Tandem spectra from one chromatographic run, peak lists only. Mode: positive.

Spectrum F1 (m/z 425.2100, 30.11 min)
- big peaks (over 40%): 365.2175	407.3240
- mid-size peaks (10 to 40%): 267.2000	295.1406	337.1606	351.2725	367.2465	379.2961	383.3843	389.2639	408.3395
- small peaks (up to 10%): 123.0768	311.2139	323.3231

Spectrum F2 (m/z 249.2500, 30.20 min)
- big peaks (over 40%): 132.1007
- mid-size peaks (10 to 40%): 118.0847	231.1838
- small peaks (up to 10%): 189.0909

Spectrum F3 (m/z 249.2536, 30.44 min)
- big peaks (over 40%): 132.1753
- mid-size peaks (10 to 40%): 118.1582	231.1575
- small peaks (up to 10%): 203.1429

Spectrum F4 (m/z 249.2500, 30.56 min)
- big peaks (over 40%): 132.1027
- mid-size peaks (10 to 40%): 118.0875	231.1042
- small peaks (up to 10%): 189.0791	207.1780

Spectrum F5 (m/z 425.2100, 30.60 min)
- big peaks (over 40%): 365.2625	407.3095
- mid-size peaks (10 to 40%): 295.1644	337.1772	367.2413	406.4387	408.2980
- small peaks (up to 10%): 281.1644	293.2126	323.0461	351.2836	381.2007	383.2103	389.3953

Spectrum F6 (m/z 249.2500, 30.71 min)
- big peaks (over 40%): 132.0883
- mid-size peaks (10 to 40%): 118.1169	231.1516
- small peaks (up to 10%): 189.1010

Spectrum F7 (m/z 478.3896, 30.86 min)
- big peaks (over 40%): 461.2913	478.3967
- mid-size peaks (10 to 40%): 418.2597	419.3225	459.5450	460.3791
- small peaks (up to 10%): 393.2959	417.3260	420.2398	421.2261	433.1483	435.1711	442.1472	443.1821

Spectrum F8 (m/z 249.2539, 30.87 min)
- big peaks (over 40%): 132.0977
- mid-size peaks (10 to 40%): 118.1195	231.1319
- small peaks (up to 10%): 189.1490	203.1053	207.2279

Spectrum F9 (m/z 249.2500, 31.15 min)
- big peaks (over 40%): 132.1255
- mid-size peaks (10 to 40%): 118.1288	231.1353
- small peaks (up to 10%): 203.2158

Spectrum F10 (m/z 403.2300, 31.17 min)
- big peaks (over 40%): 283.3076
- mid-size peaks (10 to 40%): 284.2931	329.1455	385.2595
- small peaks (up to 10%): 255.1881	269.2352	343.2654	345.1075	357.3518	361.2701	367.3082	384.2632	386.2275

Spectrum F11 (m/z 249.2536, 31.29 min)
- big peaks (over 40%): 132.0988
- mid-size peaks (10 to 40%): 118.1207	231.1907
- small peaks (up to 10%): 189.0974

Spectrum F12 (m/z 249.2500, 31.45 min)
- big peaks (over 40%): 132.1221
- mid-size peaks (10 to 40%): 118.0950	231.1771
- small peaks (up to 10%): 189.1389

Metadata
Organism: Homo sapiens
MS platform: LTQ Velos ETD
Study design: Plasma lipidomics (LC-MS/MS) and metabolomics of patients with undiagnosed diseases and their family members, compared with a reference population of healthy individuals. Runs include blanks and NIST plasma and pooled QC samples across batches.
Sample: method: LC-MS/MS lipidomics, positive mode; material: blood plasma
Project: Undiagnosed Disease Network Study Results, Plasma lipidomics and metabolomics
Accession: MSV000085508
